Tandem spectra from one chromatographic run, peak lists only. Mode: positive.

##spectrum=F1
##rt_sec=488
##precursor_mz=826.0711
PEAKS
826.071 [100]
822.568 [86]
811.311 [86]
811.562 [78]
822.317 [70]
822.816 [56]
811.811 [56]
811.058 [54]
823.072 [43]
812.061 [32]
797.050 [25]
796.802 [23]
823.326 [18]
796.550 [18]
797.303 [15]
822.063 [14]
812.318 [12]
808.056 [10]
823.161 [9]
823.567 [9]
807.803 [9]
686.438 [8]
END

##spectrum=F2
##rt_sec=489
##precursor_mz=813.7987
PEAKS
811.561 [100]
811.310 [98]
811.812 [70]
811.059 [63]
796.798 [37]
812.064 [37]
797.050 [35]
796.549 [24]
797.303 [22]
797.548 [14]
797.798 [9]
767.525 [4]
810.800 [3]
768.029 [3]
798.052 [3]
812.144 [3]
811.943 [3]
811.712 [3]
793.293 [2]
811.405 [2]
778.780 [2]
768.272 [2]
END

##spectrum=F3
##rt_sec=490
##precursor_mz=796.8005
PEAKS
794.578 [100]
796.799 [43]
524.314 [7]
552.349 [4]
793.546 [4]
793.147 [2]
525.325 [2]
793.737 [2]
782.287 [2]
793.292 [2]
778.780 [2]
782.039 [1]
553.350 [1]
782.548 [1]
583.388 [1]
641.431 [1]
168.045 [1]
753.512 [1]
612.414 [1]
512.675 [1]
493.654 [1]
794.044 [1]
END

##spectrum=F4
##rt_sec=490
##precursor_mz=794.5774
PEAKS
794.577 [100]
524.315 [16]
552.347 [8]
525.320 [5]
553.354 [3]
138.031 [3]
670.456 [2]
753.526 [2]
782.292 [2]
753.263 [2]
583.390 [2]
226.051 [2]
168.044 [2]
779.035 [2]
792.947 [2]
435.277 [2]
538.335 [2]
782.536 [2]
757.514 [2]
778.788 [2]
793.043 [2]
612.410 [2]
END

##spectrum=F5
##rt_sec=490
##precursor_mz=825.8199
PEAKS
825.821 [100]
811.559 [96]
811.309 [87]
822.565 [72]
822.318 [67]
811.815 [63]
822.818 [45]
811.059 [42]
823.066 [34]
822.065 [31]
812.063 [30]
796.796 [26]
686.441 [22]
797.050 [14]
812.311 [14]
796.548 [12]
823.562 [11]
823.320 [9]
493.653 [8]
808.053 [8]
793.533 [7]
687.441 [7]
END

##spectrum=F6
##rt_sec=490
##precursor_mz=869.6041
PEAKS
869.602 [100]
825.821 [27]
826.064 [21]
811.312 [17]
826.324 [15]
811.553 [12]
811.818 [12]
822.568 [11]
825.569 [11]
826.569 [10]
811.063 [9]
797.302 [9]
532.022 [9]
822.816 [9]
833.322 [7]
833.568 [7]
797.046 [6]
833.081 [6]
833.828 [6]
796.557 [5]
409.254 [5]
474.311 [5]
END

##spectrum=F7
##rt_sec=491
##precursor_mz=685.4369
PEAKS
685.436 [100]
END

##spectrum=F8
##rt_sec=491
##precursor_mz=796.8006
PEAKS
794.577 [100]
796.799 [97]
793.547 [6]
524.318 [5]
782.289 [4]
794.143 [4]
552.353 [4]
793.347 [4]
753.523 [4]
792.947 [4]
612.409 [3]
782.535 [3]
793.291 [3]
753.021 [3]
793.799 [3]
380.233 [3]
753.267 [3]
793.157 [3]
793.042 [2]
699.476 [2]
641.439 [2]
794.330 [2]
END

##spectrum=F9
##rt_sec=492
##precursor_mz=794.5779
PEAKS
794.577 [100]
524.319 [12]
552.351 [8]
753.514 [7]
792.950 [6]
753.269 [5]
782.038 [5]
753.772 [5]
525.335 [5]
641.940 [4]
670.449 [4]
130.133 [4]
793.044 [4]
782.292 [4]
778.787 [4]
670.957 [4]
583.391 [4]
728.503 [3]
782.538 [3]
612.412 [3]
493.323 [3]
380.235 [3]
END

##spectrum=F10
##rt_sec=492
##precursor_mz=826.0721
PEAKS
826.070 [100]
822.567 [93]
811.559 [84]
811.312 [82]
822.818 [72]
822.318 [71]
811.060 [66]
811.811 [60]
686.438 [59]
823.069 [40]
812.065 [24]
687.442 [22]
797.050 [22]
796.799 [20]
796.550 [16]
823.332 [13]
823.558 [13]
685.442 [13]
822.063 [12]
812.316 [12]
807.805 [10]
782.536 [10]
END

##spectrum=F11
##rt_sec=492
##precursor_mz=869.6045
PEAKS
869.603 [100]
811.558 [24]
826.317 [24]
826.070 [24]
825.819 [22]
811.810 [17]
822.565 [16]
811.305 [15]
825.568 [15]
811.058 [12]
822.820 [12]
822.326 [11]
797.046 [10]
826.577 [9]
796.792 [9]
797.307 [9]
823.074 [9]
758.029 [8]
833.315 [8]
797.550 [8]
532.015 [8]
812.063 [7]
END

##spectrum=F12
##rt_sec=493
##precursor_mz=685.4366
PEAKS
685.436 [100]
END

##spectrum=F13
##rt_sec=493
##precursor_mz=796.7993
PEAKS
796.800 [100]
794.579 [42]
793.545 [7]
782.288 [5]
438.287 [4]
793.944 [4]
493.325 [4]
793.745 [4]
779.029 [3]
778.794 [3]
793.334 [3]
753.267 [3]
782.539 [3]
793.140 [3]
473.978 [3]
794.342 [3]
554.370 [3]
753.522 [3]
583.897 [3]
641.429 [3]
552.349 [2]
781.534 [2]
END

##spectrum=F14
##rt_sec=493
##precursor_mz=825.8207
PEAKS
686.439 [100]
822.568 [71]
811.561 [66]
811.309 [59]
825.824 [55]
822.318 [54]
811.811 [47]
811.060 [45]
822.822 [44]
822.064 [31]
687.444 [26]
823.070 [25]
812.065 [22]
685.437 [19]
796.802 [12]
823.321 [12]
797.048 [10]
812.313 [8]
807.806 [7]
796.547 [5]
782.785 [5]
797.550 [5]
END

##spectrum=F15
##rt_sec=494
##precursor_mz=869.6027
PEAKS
869.606 [100]
826.069 [33]
825.819 [30]
796.804 [24]
811.559 [23]
811.809 [22]
811.308 [20]
797.060 [16]
825.562 [15]
822.570 [15]
826.322 [15]
826.575 [14]
811.059 [14]
822.812 [13]
796.549 [13]
812.060 [12]
685.434 [11]
854.597 [9]
823.073 [8]
822.317 [8]
833.565 [8]
473.967 [8]
END

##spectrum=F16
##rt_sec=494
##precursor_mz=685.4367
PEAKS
685.436 [100]
END

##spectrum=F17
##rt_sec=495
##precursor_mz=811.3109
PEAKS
811.309 [100]
797.050 [36]
796.802 [34]
796.548 [22]
808.593 [22]
797.304 [19]
797.555 [12]
809.600 [12]
808.055 [7]
767.777 [6]
807.810 [5]
768.023 [5]
808.308 [4]
473.977 [4]
685.432 [4]
493.325 [4]
768.278 [4]
435.278 [3]
797.795 [3]
583.387 [3]
409.261 [3]
767.527 [3]
END

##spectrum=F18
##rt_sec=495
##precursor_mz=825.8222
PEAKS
686.438 [100]
825.820 [52]
811.561 [46]
822.318 [43]
822.568 [42]
811.311 [39]
822.818 [31]
811.059 [28]
687.444 [28]
811.810 [28]
822.065 [22]
685.434 [17]
812.059 [15]
823.073 [14]
797.056 [11]
823.316 [10]
688.446 [8]
823.561 [7]
796.554 [7]
796.797 [7]
165.090 [5]
807.564 [4]
END

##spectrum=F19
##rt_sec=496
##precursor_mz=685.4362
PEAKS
685.436 [100]
END

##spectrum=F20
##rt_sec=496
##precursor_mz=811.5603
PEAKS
811.560 [100]
797.050 [36]
808.592 [35]
796.799 [35]
797.300 [26]
796.547 [25]
809.595 [20]
797.549 [17]
797.802 [7]
807.806 [6]
767.774 [6]
768.029 [4]
685.432 [4]
808.307 [4]
415.930 [4]
808.059 [3]
768.287 [3]
767.526 [3]
686.436 [3]
729.001 [3]
563.465 [3]
435.284 [3]
END

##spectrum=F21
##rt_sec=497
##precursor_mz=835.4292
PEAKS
685.436 [100]
686.439 [46]
687.442 [12]
797.047 [7]
796.799 [7]
833.576 [6]
833.325 [6]
796.544 [5]
833.825 [5]
797.300 [5]
811.314 [4]
811.562 [4]
797.550 [3]
833.074 [3]
822.566 [2]
822.312 [2]
175.011 [2]
811.810 [2]
173.056 [2]
703.444 [2]
688.445 [1]
811.061 [1]
END

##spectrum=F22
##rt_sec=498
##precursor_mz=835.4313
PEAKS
685.436 [100]
686.441 [48]
687.442 [13]
796.800 [7]
797.055 [6]
833.319 [5]
833.826 [5]
833.574 [5]
796.550 [5]
797.303 [5]
811.307 [4]
833.074 [3]
811.556 [3]
811.811 [3]
797.552 [3]
703.443 [3]
688.445 [2]
822.315 [2]
797.802 [1]
811.054 [1]
176.994 [1]
173.056 [1]
END

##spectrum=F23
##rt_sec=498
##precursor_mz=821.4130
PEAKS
685.436 [100]
686.440 [48]
158.132 [14]
687.439 [10]
797.295 [3]
796.799 [3]
797.049 [2]
797.553 [2]
768.038 [2]
703.447 [2]
435.277 [1]
641.435 [1]
782.029 [1]
811.562 [1]
473.976 [1]
818.811 [1]
729.001 [1]
778.550 [1]
796.550 [1]
753.459 [1]
END

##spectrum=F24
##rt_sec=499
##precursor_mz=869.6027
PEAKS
869.601 [100]
825.817 [36]
826.070 [27]
826.322 [25]
811.558 [21]
825.572 [21]
685.439 [20]
822.572 [19]
822.319 [18]
811.807 [17]
811.310 [16]
811.052 [15]
797.052 [12]
826.576 [12]
686.439 [12]
833.573 [12]
493.323 [12]
797.805 [12]
833.817 [11]
855.334 [10]
822.814 [10]
583.396 [9]
END

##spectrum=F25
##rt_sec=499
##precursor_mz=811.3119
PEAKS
811.311 [100]
808.593 [81]
809.598 [47]
797.047 [40]
796.801 [39]
796.550 [23]
797.306 [21]
797.553 [12]
807.811 [9]
685.435 [8]
473.974 [5]
767.781 [5]
808.317 [5]
538.335 [5]
797.804 [4]
768.036 [4]
467.304 [4]
807.557 [4]
551.363 [4]
808.057 [4]
728.504 [4]
686.439 [4]
END

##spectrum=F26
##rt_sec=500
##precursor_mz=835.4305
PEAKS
685.437 [100]
686.441 [45]
687.445 [12]
833.322 [5]
796.799 [5]
797.051 [5]
796.549 [5]
833.573 [3]
797.301 [3]
811.566 [3]
833.829 [2]
811.814 [2]
811.309 [2]
797.547 [2]
833.070 [2]
822.315 [2]
173.056 [2]
822.815 [1]
703.440 [1]
176.992 [1]
688.445 [1]
822.571 [1]
END

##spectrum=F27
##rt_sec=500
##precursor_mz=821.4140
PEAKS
685.436 [100]
686.441 [48]
687.442 [11]
158.131 [9]
797.046 [3]
688.447 [2]
703.445 [2]
797.300 [2]
807.809 [1]
159.133 [1]
811.068 [1]
818.564 [1]
554.367 [1]
782.538 [1]
474.309 [1]
704.461 [1]
END

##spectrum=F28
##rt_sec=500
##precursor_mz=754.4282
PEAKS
685.436 [100]
686.440 [34]
687.443 [11]
88.081 [4]
703.448 [2]
688.443 [1]
89.085 [1]
END

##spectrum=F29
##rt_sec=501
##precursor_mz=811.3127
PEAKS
811.312 [100]
808.594 [64]
797.052 [39]
809.597 [36]
796.801 [32]
797.303 [24]
796.548 [19]
797.556 [10]
685.439 [7]
808.063 [7]
768.029 [7]
807.800 [5]
767.778 [4]
808.311 [4]
538.328 [4]
153.117 [4]
807.563 [4]
467.310 [4]
409.264 [4]
797.813 [3]
473.975 [3]
493.330 [3]
END

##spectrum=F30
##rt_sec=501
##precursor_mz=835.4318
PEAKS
685.438 [100]
686.442 [46]
687.445 [12]
796.799 [4]
833.571 [3]
833.825 [3]
833.324 [3]
797.048 [3]
811.561 [2]
688.449 [2]
797.554 [2]
797.300 [2]
811.314 [2]
833.077 [2]
796.552 [1]
822.318 [1]
703.451 [1]
104.963 [1]
176.045 [1]
176.995 [1]
175.015 [1]
END

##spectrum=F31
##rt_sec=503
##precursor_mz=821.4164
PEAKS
685.438 [100]
686.441 [49]
687.444 [11]
158.132 [7]
703.449 [2]
797.048 [2]
797.550 [2]
797.300 [2]
688.452 [2]
156.965 [1]
811.313 [1]
END

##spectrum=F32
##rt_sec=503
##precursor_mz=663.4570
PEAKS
495.262 [100]
551.327 [48]
439.196 [30]
496.265 [27]
552.333 [23]
440.201 [15]
607.391 [12]
608.391 [11]
383.133 [9]
663.463 [7]
497.277 [6]
176.044 [5]
172.960 [5]
609.411 [3]
END

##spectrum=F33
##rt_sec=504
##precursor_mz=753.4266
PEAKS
685.437 [100]
686.440 [47]
687.445 [12]
88.081 [10]
688.449 [2]
703.443 [2]
89.086 [1]
END

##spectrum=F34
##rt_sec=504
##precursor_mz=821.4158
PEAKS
685.438 [100]
686.441 [48]
158.131 [11]
687.444 [11]
688.450 [3]
797.055 [2]
797.300 [2]
796.799 [2]
818.559 [1]
811.065 [1]
811.310 [1]
797.549 [1]
818.813 [1]
159.136 [1]
156.965 [1]
726.462 [1]
END

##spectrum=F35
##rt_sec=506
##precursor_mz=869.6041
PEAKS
869.602 [100]
825.819 [39]
685.438 [34]
811.564 [31]
826.075 [21]
826.331 [18]
811.310 [18]
825.564 [15]
493.322 [14]
822.819 [13]
811.063 [13]
686.443 [11]
811.822 [10]
409.262 [10]
473.975 [9]
797.561 [9]
435.278 [8]
797.054 [8]
796.805 [8]
823.069 [8]
833.575 [8]
826.578 [8]
END

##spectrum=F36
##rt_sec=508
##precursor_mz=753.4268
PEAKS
685.437 [100]
686.441 [43]
88.082 [11]
687.444 [10]
688.454 [2]
703.447 [2]
END

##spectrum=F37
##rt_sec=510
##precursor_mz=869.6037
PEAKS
869.605 [100]
826.076 [29]
825.826 [25]
811.564 [19]
811.818 [18]
826.325 [17]
811.312 [16]
822.568 [16]
822.322 [13]
825.575 [13]
822.817 [12]
796.800 [10]
833.325 [10]
797.059 [9]
811.059 [9]
797.306 [9]
852.337 [8]
866.848 [7]
826.835 [7]
826.569 [7]
858.827 [6]
532.352 [6]
END

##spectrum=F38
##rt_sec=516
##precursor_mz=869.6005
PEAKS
869.605 [100]
825.824 [39]
826.073 [26]
811.311 [25]
811.556 [22]
826.321 [20]
825.574 [19]
811.811 [14]
822.567 [14]
812.064 [13]
822.821 [12]
435.279 [10]
822.315 [9]
797.047 [9]
826.566 [9]
811.062 [9]
473.973 [8]
685.436 [7]
833.580 [7]
532.024 [7]
796.806 [7]
826.823 [6]
END

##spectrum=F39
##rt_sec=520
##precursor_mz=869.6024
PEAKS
869.604 [100]
811.311 [29]
825.822 [26]
826.079 [24]
825.572 [24]
811.563 [22]
826.323 [22]
812.318 [14]
811.817 [12]
822.317 [12]
822.565 [11]
822.820 [10]
826.570 [10]
797.048 [9]
836.824 [9]
811.059 [9]
833.320 [9]
796.551 [9]
612.413 [8]
512.679 [8]
583.393 [8]
848.332 [7]
END

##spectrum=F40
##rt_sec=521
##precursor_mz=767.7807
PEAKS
767.780 [100]
685.436 [97]
102.099 [46]
686.440 [41]
753.777 [11]
455.297 [11]
641.438 [11]
753.271 [11]
765.421 [11]
753.515 [10]
454.967 [10]
612.420 [10]
554.875 [9]
583.394 [9]
687.446 [9]
753.020 [8]
415.929 [8]
764.918 [8]
493.324 [7]
101.041 [7]
765.336 [7]
519.256 [7]
END

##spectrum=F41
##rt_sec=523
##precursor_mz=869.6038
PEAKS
869.603 [100]
826.071 [37]
825.828 [35]
811.809 [27]
811.567 [24]
826.322 [24]
811.311 [24]
825.572 [23]
811.065 [16]
826.565 [16]
822.821 [16]
822.318 [14]
826.828 [13]
822.576 [12]
812.065 [10]
812.309 [9]
851.342 [9]
699.480 [9]
612.413 [9]
833.568 [8]
855.099 [8]
822.064 [8]
END

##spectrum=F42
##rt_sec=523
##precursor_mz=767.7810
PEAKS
767.775 [100]
685.441 [57]
102.099 [32]
686.442 [21]
753.517 [20]
765.425 [9]
753.026 [9]
554.362 [7]
254.966 [7]
753.774 [6]
496.828 [6]
551.366 [6]
435.286 [6]
765.308 [6]
209.929 [6]
591.494 [6]
765.499 [5]
372.968 [5]
525.856 [5]
583.400 [5]
765.631 [5]
175.112 [5]
END

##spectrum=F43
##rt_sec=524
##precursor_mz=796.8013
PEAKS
796.800 [100]
793.555 [10]
782.287 [6]
793.352 [5]
793.800 [5]
778.784 [5]
779.041 [4]
782.791 [4]
779.536 [4]
794.535 [4]
409.267 [4]
779.284 [4]
793.299 [4]
782.540 [4]
793.046 [3]
793.742 [3]
454.969 [3]
793.154 [3]
699.471 [3]
612.420 [3]
792.955 [3]
493.324 [3]
END

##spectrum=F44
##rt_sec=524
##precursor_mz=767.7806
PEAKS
767.780 [100]
685.437 [73]
102.099 [47]
686.438 [34]
753.521 [14]
765.512 [13]
753.768 [13]
753.265 [11]
101.042 [9]
641.431 [8]
753.026 [7]
591.497 [6]
351.219 [6]
687.450 [6]
438.785 [6]
438.283 [5]
525.345 [5]
688.445 [5]
583.902 [5]
741.304 [4]
756.105 [4]
342.213 [4]
END

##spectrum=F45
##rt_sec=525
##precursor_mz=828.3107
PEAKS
826.074 [100]
825.823 [96]
826.322 [74]
811.312 [63]
825.573 [58]
811.565 [51]
811.813 [43]
826.572 [37]
811.061 [35]
812.066 [21]
812.316 [12]
797.059 [11]
796.798 [9]
797.305 [9]
796.547 [8]
825.326 [6]
825.072 [5]
782.547 [5]
812.572 [5]
797.547 [5]
782.043 [5]
768.034 [5]
END

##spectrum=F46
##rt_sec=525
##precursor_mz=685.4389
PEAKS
685.438 [100]
END

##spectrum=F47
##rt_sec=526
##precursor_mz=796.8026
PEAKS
796.800 [100]
793.548 [12]
793.297 [7]
793.793 [6]
782.295 [6]
782.793 [5]
782.540 [5]
793.760 [4]
793.342 [4]
473.979 [3]
767.774 [3]
496.334 [3]
612.416 [3]
794.540 [3]
670.958 [3]
753.273 [3]
240.951 [3]
753.767 [3]
753.019 [3]
793.157 [3]
781.343 [3]
767.532 [3]
END

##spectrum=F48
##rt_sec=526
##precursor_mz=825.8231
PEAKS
825.822 [100]
822.574 [74]
811.563 [73]
811.313 [69]
822.318 [60]
811.814 [57]
822.823 [49]
811.062 [38]
812.061 [24]
822.065 [21]
823.072 [20]
823.325 [17]
823.612 [16]
686.441 [14]
812.317 [12]
796.556 [9]
796.799 [7]
687.447 [6]
768.273 [5]
782.038 [5]
782.784 [5]
782.532 [5]
END

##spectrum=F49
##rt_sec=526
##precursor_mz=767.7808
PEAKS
767.779 [100]
685.442 [65]
686.444 [44]
102.099 [41]
753.517 [19]
591.493 [17]
765.529 [11]
753.020 [10]
493.330 [9]
765.451 [8]
416.266 [7]
612.418 [7]
764.519 [7]
474.314 [7]
765.134 [7]
699.986 [7]
532.013 [6]
765.421 [6]
473.973 [6]
753.271 [6]
755.507 [6]
104.963 [6]
END

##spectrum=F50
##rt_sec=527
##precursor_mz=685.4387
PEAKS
685.438 [100]
END

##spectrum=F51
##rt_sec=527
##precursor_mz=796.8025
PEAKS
796.803 [100]
782.537 [7]
778.788 [7]
793.550 [6]
793.291 [6]
793.353 [6]
782.292 [5]
782.793 [4]
794.746 [4]
793.804 [4]
753.019 [4]
794.332 [3]
779.043 [3]
240.954 [3]
793.150 [3]
493.655 [3]
779.285 [3]
778.538 [3]
768.026 [3]
438.282 [3]
793.762 [3]
513.003 [3]
END

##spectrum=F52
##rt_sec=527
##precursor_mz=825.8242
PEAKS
825.824 [100]
822.569 [80]
811.562 [78]
822.318 [73]
811.315 [57]
822.822 [56]
811.814 [47]
811.059 [36]
822.067 [34]
823.608 [21]
823.325 [20]
812.062 [20]
823.067 [18]
812.313 [11]
686.441 [10]
797.055 [10]
782.295 [9]
796.804 [9]
687.444 [7]
767.785 [6]
583.390 [5]
823.749 [5]
END

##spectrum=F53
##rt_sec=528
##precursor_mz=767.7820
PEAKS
767.782 [100]
685.437 [46]
686.439 [20]
102.098 [19]
687.441 [12]
753.019 [9]
753.267 [9]
380.234 [7]
612.413 [6]
583.902 [6]
764.530 [6]
765.323 [6]
765.414 [6]
198.956 [6]
591.498 [5]
737.506 [5]
415.937 [5]
496.317 [5]
254.968 [5]
474.306 [5]
104.964 [5]
765.111 [5]
END

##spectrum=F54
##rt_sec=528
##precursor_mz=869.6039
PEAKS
869.607 [100]
825.821 [35]
826.070 [24]
825.572 [22]
811.308 [17]
811.562 [16]
826.325 [15]
822.573 [15]
826.824 [12]
811.062 [12]
826.567 [10]
811.809 [9]
823.073 [8]
812.316 [7]
797.298 [6]
797.042 [6]
612.409 [6]
851.336 [6]
822.066 [6]
833.334 [5]
851.591 [5]
866.602 [5]
END

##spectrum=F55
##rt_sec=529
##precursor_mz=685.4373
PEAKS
685.437 [100]
END

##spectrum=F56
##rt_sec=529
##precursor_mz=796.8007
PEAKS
796.801 [100]
793.546 [9]
782.292 [8]
782.535 [8]
767.528 [6]
793.300 [6]
793.341 [5]
670.462 [5]
782.042 [5]
794.530 [5]
782.788 [4]
794.743 [4]
513.004 [4]
779.033 [4]
793.799 [4]
793.140 [4]
554.365 [4]
778.529 [4]
496.320 [4]
781.539 [4]
172.958 [3]
779.286 [3]
END

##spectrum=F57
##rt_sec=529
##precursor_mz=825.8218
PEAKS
825.823 [100]
811.312 [93]
811.563 [93]
822.569 [87]
822.319 [66]
822.820 [57]
811.058 [48]
811.812 [45]
823.076 [31]
812.062 [29]
822.069 [27]
686.439 [17]
797.050 [12]
823.322 [12]
823.560 [11]
823.615 [11]
812.319 [11]
796.801 [10]
768.018 [8]
767.781 [7]
796.549 [7]
793.345 [6]
END

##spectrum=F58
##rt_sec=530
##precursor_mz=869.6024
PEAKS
869.601 [100]
826.070 [40]
825.825 [31]
811.308 [29]
811.563 [22]
826.317 [17]
811.818 [17]
825.573 [16]
826.572 [16]
811.062 [16]
822.817 [15]
822.571 [13]
822.317 [11]
837.329 [9]
797.050 [9]
435.279 [9]
796.552 [9]
512.674 [8]
823.079 [8]
851.333 [7]
812.057 [7]
409.258 [7]
END

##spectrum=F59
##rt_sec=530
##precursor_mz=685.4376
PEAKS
685.437 [100]
END

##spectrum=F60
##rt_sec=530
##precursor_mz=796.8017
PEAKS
796.801 [100]
793.541 [12]
782.289 [6]
793.348 [6]
782.541 [6]
794.135 [6]
778.788 [6]
793.142 [5]
793.803 [5]
794.334 [5]
409.255 [5]
794.534 [4]
782.794 [4]
778.538 [4]
793.954 [4]
525.350 [4]
512.680 [4]
782.034 [3]
467.306 [3]
474.314 [3]
779.042 [3]
438.281 [3]
END

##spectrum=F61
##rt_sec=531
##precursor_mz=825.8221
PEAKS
825.821 [100]
811.561 [76]
822.570 [74]
822.316 [70]
811.314 [68]
811.812 [61]
822.820 [52]
811.060 [48]
822.069 [40]
823.070 [39]
812.056 [32]
686.439 [18]
823.332 [16]
823.576 [11]
797.052 [9]
782.034 [9]
812.309 [8]
823.153 [7]
796.803 [6]
822.958 [6]
823.958 [6]
823.757 [6]
END

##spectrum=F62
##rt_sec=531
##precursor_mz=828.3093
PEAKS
825.822 [100]
826.073 [84]
826.321 [62]
825.571 [51]
811.311 [49]
811.562 [46]
811.060 [36]
826.572 [35]
811.815 [28]
812.063 [19]
812.315 [9]
797.061 [8]
796.799 [8]
797.299 [5]
768.032 [5]
825.962 [5]
796.546 [5]
591.493 [4]
825.061 [4]
825.332 [4]
782.535 [4]
826.193 [3]
END

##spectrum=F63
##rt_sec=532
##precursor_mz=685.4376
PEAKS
685.437 [100]
END

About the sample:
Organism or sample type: Paenibacillus
Instrument: impact HD
Study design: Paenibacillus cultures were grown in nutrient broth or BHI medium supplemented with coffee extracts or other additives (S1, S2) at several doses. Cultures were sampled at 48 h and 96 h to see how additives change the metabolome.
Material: bacterial culture extract
Medium: Nutrient Broth
Time: 48 h
Data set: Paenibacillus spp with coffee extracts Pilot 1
